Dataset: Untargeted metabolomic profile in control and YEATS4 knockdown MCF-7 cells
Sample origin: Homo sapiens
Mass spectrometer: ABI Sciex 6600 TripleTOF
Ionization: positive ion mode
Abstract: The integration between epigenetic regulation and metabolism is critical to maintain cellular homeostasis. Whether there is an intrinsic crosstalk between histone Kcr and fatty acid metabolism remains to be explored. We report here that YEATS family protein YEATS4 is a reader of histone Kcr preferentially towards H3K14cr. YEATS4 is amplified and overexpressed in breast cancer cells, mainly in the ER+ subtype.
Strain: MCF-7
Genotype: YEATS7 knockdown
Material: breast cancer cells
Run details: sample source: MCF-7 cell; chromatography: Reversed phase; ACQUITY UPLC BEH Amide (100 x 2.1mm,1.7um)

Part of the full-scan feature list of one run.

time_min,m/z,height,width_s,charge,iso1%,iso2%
3.94,142.069,3.8e3,3,-,-,-
3.94,218.100,3.6e3,4,-,-,-
3.94,558.249,2.4e3,3,-,-,-
3.94,229.090,2.1e3,4,-,-,-
3.94,187.506,2.0e3,3,-,-,-
3.94,623.199,1.9e3,3,-,-,-
3.94,219.084,1.8e3,7,-,-,-
3.94,630.685,1.7e3,3,-,-,-
3.94,426.113,1.6e3,3,-,-,-
3.94,815.270,1.6e3,3,-,-,-
3.94,82.055,1.6e3,17,-,-,-
3.95,243.052,1.1e4,5,-,-,-
3.95,467.099,3.6e3,7,1,26,-
3.95,83.012,2.2e3,3,-,-,-
3.95,155.075,1.5e3,3,-,-,-
3.96,254.146,1.1e4,4,-,-,-
3.96,231.457,1.0e4,4,-,-,-
3.96,85.031,9.7e3,3,-,-,-
3.96,303.076,9.3e3,5,1,18,-
3.96,195.070,6.0e3,4,1,18,-
3.96,294.076,2.1e3,7,-,-,-
3.96,223.547,2.1e3,5,-,-,-
3.96,435.196,1.8e3,3,-,-,-
3.97,362.035,9.2e3,4,1,16,-
3.97,330.135,7.6e3,3,1,24,-
3.97,506.113,2.2e3,5,-,-,-
3.97,346.061,1.8e3,9,-,-,-
3.97,392.047,1.8e3,4,-,-,-
3.97,407.082,1.5e3,4,-,-,-
3.97,488.132,1.5e3,2,-,-,-
3.98,286.047,7.2e3,8,-,-,-
3.98,286.986,5.6e3,4,-,-,-
3.98,371.330,3.8e3,4,-,-,-
3.98,325.058,3.1e3,4,-,-,-
3.98,351.100,3.0e3,3,-,-,-
3.98,320.026,2.2e3,7,-,-,-
3.99,124.090,1.1e4,12,-,-,-
3.99,401.051,2.2e3,4,-,-,-
3.99,208.175,2.0e3,7,-,-,-
3.99,395.131,1.8e3,3,-,-,-
3.99,192.094,1.8e3,3,-,-,-
3.99,119.724,1.5e3,3,-,-,-
4.00,252.181,4.4e3,4,-,-,-
4.00,214.961,4.0e3,4,-,-,-
4.00,206.105,3.6e3,5,-,-,-
4.00,338.980,3.1e3,4,-,-,-
4.00,180.984,2.7e3,5,-,-,-
4.00,414.972,2.6e3,3,-,-,-
4.00,126.026,2.5e3,4,-,-,-
4.00,274.986,1.5e3,4,-,-,-
4.01,136.066,1.0e4,3,-,-,-
4.01,240.996,3.3e3,6,-,-,-
4.02,104.109,6.7e3,8,-,-,-
4.02,238.103,1.7e3,5,-,-,-
4.03,374.153,3.7e3,5,-,-,-
4.03,276.059,2.1e3,5,-,-,-
4.05,170.054,1.3e4,5,1,9,-
4.05,319.165,1.2e4,4,-,-,-
4.05,222.105,1.1e4,4,1,13,-
4.05,361.178,1.0e4,4,1,16,-
4.05,320.130,7.4e3,5,-,-,-
4.05,416.276,6.9e3,4,1,28,-
4.05,342.183,6.9e3,3,-,-,-
4.05,504.189,6.7e3,5,1,24,8
4.05,345.201,6.2e3,4,1,22,16
4.05,432.256,5.6e3,4,-,-,-
4.05,175.125,4.9e3,5,-,-,-
4.05,293.167,4.6e3,4,-,-,-
4.05,385.680,4.0e3,4,-,-,-
4.05,301.657,3.9e3,4,-,-,-
4.05,318.149,2.9e3,5,-,-,-
4.05,305.149,2.9e3,5,-,-,-
4.05,377.690,2.9e3,3,2,53,-
4.05,623.287,2.9e3,3,1,33,-
4.05,454.227,2.8e3,4,-,-,-
4.05,462.216,2.7e3,3,2,53,-
4.05,348.065,2.6e3,4,1,18,-
4.05,585.325,2.3e3,4,-,-,-
4.05,770.354,2.3e3,3,1,34,-
4.05,244.610,2.3e3,4,-,-,-
4.05,402.673,2.2e3,4,-,-,-
4.05,543.202,2.0e3,4,1,35,-
4.05,283.141,2.0e3,4,-,-,-
4.05,470.705,1.8e3,3,-,-,-
4.05,488.213,1.8e3,5,1,34,27
4.05,329.136,1.8e3,3,-,-,-
4.05,286.180,1.7e3,4,-,-,-
4.05,321.638,1.6e3,5,-,-,-
4.05,216.098,1.6e3,7,-,-,-
4.05,310.158,1.5e3,3,-,-,-
4.05,387.190,1.4e3,6,-,-,-
4.05,353.206,1.4e3,4,-,-,-
4.05,450.262,1.3e3,4,-,-,-
4.06,304.175,1.2e4,4,-,-,-
4.06,214.100,1.1e4,6,-,-,-
4.06,174.044,8.5e3,4,-,-,-
4.06,204.094,7.7e3,3,-,-,-
4.06,410.071,4.4e3,3,-,-,-
4.06,453.158,4.2e3,4,-,-,-
4.06,186.082,3.9e3,5,-,-,-
4.06,302.665,3.7e3,4,-,-,-
4.06,130.101,3.6e3,10,-,-,-
4.06,138.059,3.4e3,4,-,-,-
4.06,527.192,3.2e3,4,-,-,-
4.06,377.158,3.1e3,3,-,-,-
4.06,426.046,2.7e3,5,-,-,-
4.06,228.099,2.7e3,6,-,-,-
4.06,237.114,2.4e3,4,-,-,-
4.06,359.198,2.3e3,3,-,-,-
4.06,514.248,2.3e3,4,1,31,-
4.06,487.197,2.2e3,3,-,-,-
4.06,168.072,1.9e3,5,-,-,-
4.06,461.680,1.6e3,3,-,-,-
4.06,338.159,1.6e3,8,-,-,-
4.06,530.228,1.4e3,4,-,-,-
4.06,466.244,1.4e3,5,-,-,-
4.06,567.214,1.4e3,3,-,-,-
4.06,601.303,1.4e3,4,-,-,-
4.06,409.075,1.4e3,5,-,-,-
4.06,479.212,1.4e3,4,2,65,-
4.07,605.172,6.1e3,3,1,27,-
4.07,382.082,4.1e3,5,-,-,-
4.07,473.223,2.7e3,5,-,-,-
4.07,229.094,1.9e3,6,-,-,-
4.07,423.176,1.5e3,5,-,-,-
4.07,176.071,1.4e3,7,-,-,-
4.09,399.126,7.4e3,6,1,16,-
4.09,357.122,3.2e3,22,-,-,-
4.09,252.598,3.1e3,7,-,-,-
4.09,383.147,1.9e3,5,1,38,24
4.09,297.165,1.6e3,4,-,-,-
4.10,363.176,2.0e3,4,-,-,-
4.10,417.137,1.3e3,10,1,28,-
4.11,139.102,2.4e3,6,-,-,-
4.11,358.222,1.8e3,3,-,-,-
4.12,433.112,2.4e3,11,1,21,-
4.13,159.118,9.0e3,4,-,-,-
4.13,402.248,1.5e3,3,1,24,-
4.15,136.066,6.9e3,7,-,-,-
4.15,219.142,3.9e3,5,-,-,-
4.15,369.126,2.2e3,7,-,-,-
4.15,201.057,1.3e3,17,-,-,-
4.16,253.138,5.8e3,4,-,-,-
4.16,275.121,4.4e3,4,-,-,-
4.16,245.069,2.2e3,7,-,-,-
4.16,70.067,2.1e3,12,-,-,-
4.16,246.104,1.9e3,4,-,-,-
4.17,229.162,4.0e3,4,-,-,-
4.19,204.040,5.4e3,7,-,-,-
4.19,214.961,3.2e3,9,-,-,-
4.19,338.981,2.4e3,8,-,-,-
4.19,362.036,2.1e3,8,1,21,-
4.19,186.014,2.0e3,2,-,-,-
4.19,317.114,1.8e3,4,-,-,-
4.20,410.056,1.4e3,7,-,-,-
4.22,399.127,7.9e3,9,-,-,-
4.22,270.213,5.6e3,2,-,-,-
4.22,337.122,1.8e3,8,-,-,-
4.22,341.146,1.6e3,7,-,-,-
4.23,69.072,1.3e4,4,-,-,-
4.23,319.165,1.2e4,3,-,-,-
4.23,361.178,1.0e4,3,1,20,-
4.23,432.254,8.6e3,3,1,23,-
4.23,323.137,8.4e3,5,1,26,-
4.23,416.276,7.4e3,3,1,27,12
4.23,320.130,7.2e3,3,2,31,-
4.23,207.213,6.8e3,3,-,-,-
4.23,342.183,6.4e3,4,1,25,-
4.23,301.657,6.3e3,3,-,-,-
4.23,385.680,5.4e3,3,2,38,-
4.23,345.201,5.3e3,4,1,33,21
4.23,103.797,5.0e3,8,-,-,-
4.23,504.190,4.1e3,7,1,33,-
4.23,454.225,4.0e3,3,-,-,-
4.23,585.325,3.0e3,3,1,43,-
4.23,383.149,2.8e3,8,-,-,-
4.23,318.147,2.4e3,3,2,45,-
4.23,244.610,2.4e3,4,-,-,-
4.23,623.285,2.2e3,3,-,-,-
4.23,215.102,2.2e3,10,-,-,-
4.23,770.354,2.2e3,3,1,54,-
4.23,234.070,1.9e3,7,-,-,-
4.23,402.673,1.7e3,4,-,-,-
4.23,699.275,1.5e3,7,1,39,-
4.23,312.639,1.5e3,4,-,-,-
4.23,804.340,1.4e3,3,1,41,-
4.23,462.718,1.4e3,3,-,-,-
4.23,271.143,1.4e3,10,-,-,-
4.23,479.208,1.3e3,5,2,71,-
4.24,235.605,1.1e4,4,-,-,-
4.24,285.176,6.2e3,4,1,32,-
4.24,293.165,4.6e3,3,2,40,-
4.24,377.689,3.0e3,3,2,55,-
4.24,305.147,2.7e3,4,-,-,-
4.24,359.200,2.5e3,4,1,20,-
4.24,247.211,2.4e3,3,-,-,-
4.24,514.248,2.1e3,5,1,38,-
4.24,466.243,1.8e3,8,-,-,-
4.24,195.104,1.7e3,10,1,21,-
4.24,530.227,1.4e3,4,-,-,-
